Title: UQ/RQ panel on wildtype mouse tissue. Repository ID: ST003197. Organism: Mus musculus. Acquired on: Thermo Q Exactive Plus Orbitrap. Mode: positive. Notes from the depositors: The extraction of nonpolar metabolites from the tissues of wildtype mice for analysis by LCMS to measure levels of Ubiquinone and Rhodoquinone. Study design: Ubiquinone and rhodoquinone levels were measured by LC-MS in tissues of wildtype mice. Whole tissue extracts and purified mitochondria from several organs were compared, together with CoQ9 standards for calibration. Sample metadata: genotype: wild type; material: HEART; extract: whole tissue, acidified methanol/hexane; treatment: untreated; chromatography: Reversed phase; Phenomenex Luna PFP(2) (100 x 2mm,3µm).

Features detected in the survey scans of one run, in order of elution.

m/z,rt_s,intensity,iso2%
767.550,152,1.3e4,-
845.687,154,1.6e4,-
816.549,154,1.3e4,-
813.695,154,1.7e4,-
748.522,155,1.7e4,-
780.579,155,1.9e4,-
764.531,155,1.3e4,-
870.702,155,1.6e4,-
816.561,156,1.6e4,-
828.544,157,1.2e4,-
816.559,157,1.6e4,-
702.537,158,1.2e4,-
780.573,160,1.6e4,-
763.600,160,1.2e4,-
820.594,160,1.4e4,-
758.223,161,1.6e4,-
820.597,161,1.3e4,-
799.545,161,1.3e4,-
845.690,161,1.4e4,-
870.700,161,1.5e4,-
813.695,161,1.7e4,-
789.625,162,1.5e4,-
780.574,163,1.8e4,-
748.532,165,1.3e4,-
748.527,167,1.5e4,-
816.561,168,1.3e4,-
889.581,169,2.1e4,-
856.577,171,1.2e4,-
819.596,171,1.5e4,-
880.597,172,1.6e4,-
601.519,173,1.1e4,-
820.593,174,1.5e4,-
816.551,175,1.3e4,-
753.561,175,1.6e4,-
780.579,175,1.9e4,-
845.694,176,1.3e4,-
684.203,177,1.6e4,-
780.584,178,1.7e4,-
845.679,179,1.1e4,-
880.589,179,1.4e4,-
753.556,180,1.5e4,-
845.691,187,1.3e4,-
764.531,189,1.2e4,-
870.706,192,1.4e4,-
880.595,192,1.3e4,-
780.579,192,1.8e4,-
816.552,193,1.4e4,-
708.503,195,2.1e4,-
925.514,197,1.4e4,-
813.540,197,1.9e4,-
880.600,199,1.4e4,-
804.592,201,1.9e4,-
820.606,201,1.2e4,-
880.589,202,1.3e4,-
820.590,203,1.3e4,-
910.548,207,2.1e4,-
816.566,213,1.1e4,-
758.230,215,1.3e4,-
820.603,216,1.3e4,-
816.552,218,1.4e4,-
845.680,223,1.2e4,-
821.592,234,1.3e4,-
817.699,234,1.1e4,-
856.580,235,2.4e4,-
828.549,235,1.6e4,-
756.564,235,1.6e4,-
630.551,236,1.9e4,-
781.577,236,1.8e4,-
839.547,236,1.5e4,-
797.573,236,1.4e4,-
892.667,237,1.7e4,-
726.524,237,1.4e4,-
819.596,237,2.9e4,-
813.696,237,2.7e4,-
652.539,237,2.3e4,-
846.613,237,1.9e4,-
821.607,237,1.8e4,-
725.518,237,1.7e4,-
880.594,237,1.5e4,-
814.673,237,1.4e4,-
625.518,237,1.2e4,-
601.516,238,1.3e4,-
928.774,239,2.9e4,-
653.552,239,2.6e4,-
816.568,239,2.4e4,-
767.550,239,2.2e4,-
862.634,239,1.3e4,-
747.581,240,2.3e4,-
724.525,240,1.9e4,-
802.564,240,1.8e4,-
892.684,240,1.9e4,-
719.545,240,1.7e4,-
805.597,241,2.7e4,-
798.540,241,2.4e4,-
817.444,241,2.1e4,-
902.757,241,1.5e4,-
676.504,241,1.2e4,-
742.543,242,2.6e4,-
833.591,242,2.2e4,-
756.574,242,1.8e4,-
848.637,242,1.6e4,-
701.527,242,1.4e4,-
954.787,242,1.2e4,-
729.559,242,1.8e4,-
802.576,242,1.8e4,-
929.778,242,1.7e4,-
848.623,242,1.5e4,-
675.499,243,1.9e4,-
755.569,243,1.4e4,-
726.536,243,1.3e4,-
900.745,243,1.2e4,-
649.488,243,1.4e4,-
894.691,243,1.2e4,-
630.461,244,1.4e4,-
805.610,245,2.0e4,-
747.561,245,1.7e4,-
775.582,245,1.5e4,-
938.458,245,1.4e4,-
854.581,245,1.3e4,-
822.598,245,1.2e4,-
647.508,245,2.6e4,-
799.547,245,1.7e4,-
611.174,245,1.7e4,-
952.576,245,1.5e4,-
604.396,245,1.5e4,-
841.534,246,2.6e4,-
833.441,246,1.9e4,-
645.381,246,1.4e4,-
622.449,246,1.2e4,-
781.595,247,2.3e4,-
721.489,247,1.5e4,-
740.535,247,1.5e4,-
669.420,247,1.6e4,-
876.657,247,1.2e4,-
864.520,247,1.1e4,-
608.483,248,1.6e4,-
605.395,248,1.6e4,-
879.507,248,1.5e4,-
868.658,248,1.4e4,-
805.595,248,1.3e4,-
629.514,248,2.7e4,-
615.480,248,2.2e4,-
638.659,248,1.8e4,-
846.637,248,1.5e4,-
609.488,248,1.5e4,-
618.428,248,1.3e4,-
606.456,249,2.7e4,-
684.570,249,2.3e4,-
714.538,249,2.3e4,-
731.583,249,2.3e4,-
826.606,249,1.3e4,-
795.457,249,1.3e4,-
723.038,250,2.7e4,-
704.529,250,2.0e4,-
876.670,250,1.9e4,-
740.548,250,1.8e4,-
812.661,250,1.2e4,-
670.521,250,2.7e4,-
696.516,250,2.1e4,-
613.503,250,1.8e4,-
671.490,250,1.7e4,-
798.550,250,1.4e4,-
641.467,250,1.3e4,-
685.505,250,1.2e4,-
654.519,251,2.4e4,-
924.658,251,1.3e4,-
737.558,251,1.1e4,-
689.527,251,2.8e4,-
610.511,251,2.7e4,-
731.548,251,2.4e4,-
832.639,251,2.4e4,-
703.550,251,2.0e4,-
904.704,251,1.6e4,-
679.006,251,1.6e4,-
649.986,251,1.5e4,-
870.695,251,1.5e4,-
853.608,251,1.3e4,-
930.654,251,1.1e4,-
714.555,252,2.5e4,-
715.547,252,2.3e4,-
810.103,252,2.1e4,-
852.121,252,2.1e4,-
773.580,252,1.9e4,-
839.631,252,1.8e4,-
708.029,252,1.5e4,-
795.088,252,1.5e4,-
968.688,252,1.4e4,-
606.972,253,2.4e4,-
755.567,253,2.2e4,-
655.494,253,1.7e4,-
669.407,253,1.6e4,-
710.512,253,1.6e4,-
734.570,253,1.6e4,-
634.980,253,1.3e4,-
697.522,253,1.3e4,-
711.581,253,1.2e4,-
704.513,253,2.1e4,-
801.598,253,1.6e4,-
605.406,253,1.5e4,-
718.531,253,1.5e4,-
